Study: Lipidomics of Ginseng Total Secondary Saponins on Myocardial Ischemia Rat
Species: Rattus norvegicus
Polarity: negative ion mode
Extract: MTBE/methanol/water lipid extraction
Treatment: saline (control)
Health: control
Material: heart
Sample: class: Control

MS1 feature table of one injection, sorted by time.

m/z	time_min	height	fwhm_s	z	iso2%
1031.733	13.49	4.2e3	9	-	-
941.684	13.49	3.3e3	8	-	-
942.688	13.49	3.3e3	5	-	-
940.685	13.49	3.1e3	6	-	-
715.512	13.49	1.7e3	9	-	-
740.522	13.49	1.5e3	24	-	-
845.909	13.49	1.2e3	4	-	-
849.559	13.49	1.1e3	4	-	-
997.623	13.50	1.1e4	5	1	-
862.664	13.50	8.9e3	6	1	-
1049.637	13.50	8.6e3	6	1	-
903.633	13.50	7.5e3	5	-	-
422.842	13.50	7.5e3	5	2	-
749.587	13.50	6.8e3	5	-	-
456.831	13.50	4.8e3	5	-	-
858.621	13.50	4.5e3	12	-	-
710.630	13.50	4.0e3	5	1	-
884.685	13.50	3.6e3	5	1	-
846.715	13.50	3.2e3	5	-	-
846.647	13.50	3.0e3	5	-	-
963.750	13.50	3.0e3	10	-	-
951.676	13.50	1.8e3	13	-	-
952.671	13.50	1.8e3	5	-	-
846.840	13.50	1.2e3	4	-	-
1186.640	13.50	1.2e3	7	-	-
874.632	13.52	6.1e3	6	1	-
977.766	13.52	3.8e3	8	-	-
940.669	13.52	3.5e3	4	-	-
930.656	13.52	3.3e3	5	-	-
738.507	13.52	2.0e3	13	-	-
914.639	13.52	1.8e3	10	-	-
606.583	13.54	1.0e4	6	-	-
836.617	13.54	8.1e3	5	1	-
991.700	13.54	7.9e3	10	1	33
684.613	13.54	4.6e3	7	-	-
852.497	13.54	2.0e3	17	-	-
852.574	13.54	1.5e3	11	-	-
838.645	13.54	1.4e3	7	-	-
744.543	13.54	1.3e3	10	-	-
842.672	13.56	6.1e3	5	-	-
636.593	13.56	5.8e3	5	-	-
684.545	13.56	3.9e3	9	-	-
705.603	13.56	3.3e3	4	-	-
989.765	13.56	2.9e3	11	-	-
669.546	13.56	2.7e3	5	-	-
844.662	13.56	1.5e3	4	-	-
862.652	13.57	6.8e3	6	1	-
757.622	13.57	4.6e3	4	-	-
786.601	13.57	3.5e3	4	-	-
679.577	13.57	3.0e3	4	-	-
686.589	13.57	2.6e3	4	-	-
710.561	13.59	1.1e4	5	-	-
972.736	13.59	9.8e3	5	1	-
662.608	13.59	9.0e3	5	1	-
888.668	13.59	7.9e3	8	1	-
854.576	13.59	7.7e3	17	-	-
938.684	13.59	7.2e3	5	1	-
1190.769	13.59	7.1e3	6	-	-
1154.716	13.59	4.7e3	4	-	-
737.573	13.59	4.7e3	8	-	-
722.629	13.59	4.3e3	6	-	-
509.370	13.59	3.1e3	4	-	-
1188.707	13.59	2.2e3	8	-	-
747.626	13.59	1.8e3	4	-	-
763.518	13.59	1.5e3	13	-	-
812.617	13.61	3.4e3	5	-	-
790.580	13.61	2.0e3	15	-	-
885.466	13.61	1.9e3	10	-	-
898.578	13.63	1.9e3	8	-	-
714.507	13.63	1.4e3	16	-	-
872.682	13.65	1.0e4	5	1	-
953.694	13.65	3.1e3	11	-	-
875.597	13.65	3.0e3	5	-	-
872.638	13.66	1.0e4	9	1	-
677.496	13.66	6.4e3	19	1	-
876.649	13.66	3.4e3	4	-	-
944.674	13.66	3.3e3	7	1	-
859.965	13.66	2.2e3	4	-	-
859.322	13.66	2.1e3	4	2	-
859.350	13.66	1.2e3	5	-	-
1011.640	13.68	1.2e4	7	1	-
799.669	13.68	1.1e4	7	1	12
429.850	13.68	1.1e4	6	-	-
917.649	13.68	7.7e3	7	1	-
463.839	13.68	7.7e3	6	2	-
860.731	13.68	4.3e3	9	-	-
860.721	13.68	3.5e3	6	-	-
860.758	13.68	3.3e3	6	-	-
860.615	13.68	3.3e3	5	-	-
666.572	13.68	3.3e3	4	-	-
1079.629	13.68	3.3e3	9	1	-
610.418	13.68	2.5e3	14	-	-
859.914	13.68	2.5e3	5	-	-
859.419	13.68	2.4e3	5	3	-
698.629	13.68	2.2e3	13	-	-
859.393	13.68	1.9e3	4	2	-
860.929	13.68	1.8e3	6	-	-
860.866	13.68	1.6e3	5	-	-
859.952	13.68	1.6e3	7	-	-
859.996	13.68	1.5e3	6	2	-
